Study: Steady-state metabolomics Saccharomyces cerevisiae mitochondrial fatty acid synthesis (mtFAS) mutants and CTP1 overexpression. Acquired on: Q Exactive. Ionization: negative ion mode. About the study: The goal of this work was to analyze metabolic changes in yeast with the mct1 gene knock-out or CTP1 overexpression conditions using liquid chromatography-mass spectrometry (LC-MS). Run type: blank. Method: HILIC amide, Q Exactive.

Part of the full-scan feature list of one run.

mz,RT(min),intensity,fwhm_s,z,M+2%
99.926,1.03,8.9e5,2,-,-
75.009,1.08,3.2e6,1,-,-
161.914,1.08,4.0e6,1,-,-
159.894,1.08,3.8e6,2,-,-
96.961,1.08,3.6e6,2,-,-
161.894,1.08,2.2e6,2,-,-
158.893,1.08,2.1e6,2,-,-
160.893,1.09,3.9e6,2,-,-
156.895,1.09,3.6e6,2,-,-
216.854,1.09,2.4e6,1,-,-
164.896,1.09,2.2e6,2,-,-
294.831,1.09,1.5e6,2,-,-
204.904,1.09,1.4e6,1,-,-
240.871,1.09,1.2e6,1,-,-
340.796,1.09,1.1e6,2,-,-
202.904,1.09,1.1e6,1,-,-
201.905,1.09,9.3e5,2,-,-
194.906,1.09,9.3e5,3,-,-
116.935,1.09,9.0e5,2,-,-
338.795,1.09,8.7e5,1,-,-
135.895,1.09,4.3e6,3,1,33
132.901,1.09,2.0e6,3,-,-
194.974,1.09,1.8e6,2,-,-
283.264,1.09,1.4e6,3,1,-
118.925,1.09,1.3e6,2,-,-
100.934,1.09,1.1e6,3,-,-
198.897,1.09,2.1e6,2,-,-
276.874,1.09,1.8e6,2,-,-
158.939,1.09,1.8e6,3,-,-
165.935,1.09,1.3e6,3,-,-
125.929,1.09,1.2e6,4,-,-
200.893,1.09,1.0e6,2,-,-
82.041,1.10,2.6e6,2,-,-
236.817,1.11,2.2e6,2,-,-
235.820,1.11,1.4e6,2,-,-
248.973,1.11,9.8e5,3,-,-
114.937,1.12,2.2e6,12,-,-
116.935,1.12,9.4e5,5,-,-
82.030,1.12,3.8e6,1,-,-
124.015,1.12,1.5e6,2,-,-
145.041,1.13,8.9e5,4,-,-
118.927,1.13,1.1e6,15,-,-
97.041,1.14,2.7e6,4,-,-
114.934,1.14,1.9e6,20,-,-
125.072,1.14,9.5e5,4,-,-
124.056,1.14,9.6e5,2,-,-
133.016,1.15,9.6e5,3,-,-
283.095,1.16,9.4e5,2,-,-
141.067,1.16,9.1e5,14,-,-
168.032,1.17,1.4e6,2,-,-
134.040,1.17,1.3e6,6,-,-
153.067,1.17,9.9e5,3,-,-
111.057,1.17,9.2e5,23,-,-
106.049,1.20,1.2e6,12,-,-
253.103,1.20,1.1e6,6,-,-
163.071,1.20,1.1e6,2,-,-
140.026,1.21,1.5e6,5,-,-
129.034,1.21,2.4e6,11,-,-
121.056,1.21,1.8e6,3,-,-
143.049,1.21,1.4e6,8,-,-
180.032,1.21,1.2e6,7,-,-
122.040,1.21,9.1e5,4,-,-
240.108,1.21,9.0e5,4,-,-
131.013,1.21,8.7e5,1,-,-
222.079,1.22,3.7e6,10,-,-
305.127,1.22,3.7e6,2,-,-
240.089,1.22,3.6e6,4,-,-
269.116,1.22,3.4e6,2,-,-
253.121,1.22,3.2e6,7,-,-
176.094,1.22,3.0e6,22,-,-
282.111,1.22,3.0e6,4,-,-
280.131,1.22,2.9e6,2,-,-
241.121,1.22,2.9e6,11,-,-
236.094,1.22,2.8e6,3,-,-
265.120,1.22,2.8e6,2,-,-
187.099,1.22,2.8e6,14,-,-
147.057,1.22,2.7e6,21,-,-
292.132,1.22,2.5e6,2,-,-
317.127,1.22,2.5e6,2,-,-
281.115,1.22,2.5e6,2,-,-
199.099,1.22,2.4e6,4,-,-
280.095,1.22,2.3e6,2,-,-
308.126,1.22,2.2e6,2,-,-
268.131,1.22,2.0e6,2,-,-
284.126,1.22,1.9e6,2,-,-
231.100,1.22,1.9e6,4,-,-
160.088,1.22,1.8e6,9,-,-
332.137,1.22,1.8e6,2,-,-
331.142,1.22,1.8e6,2,-,-
310.142,1.22,1.7e6,2,-,-
304.131,1.22,1.7e6,3,-,-
261.089,1.22,1.7e6,2,-,-
309.121,1.22,1.6e6,2,-,-
318.122,1.22,1.6e6,2,-,-
231.089,1.22,1.5e6,9,-,-
362.148,1.22,1.5e6,1,-,-
211.099,1.22,1.5e6,9,-,-
271.095,1.22,1.5e6,12,-,-
293.116,1.22,1.5e6,4,-,-
194.047,1.22,1.5e6,16,-,-
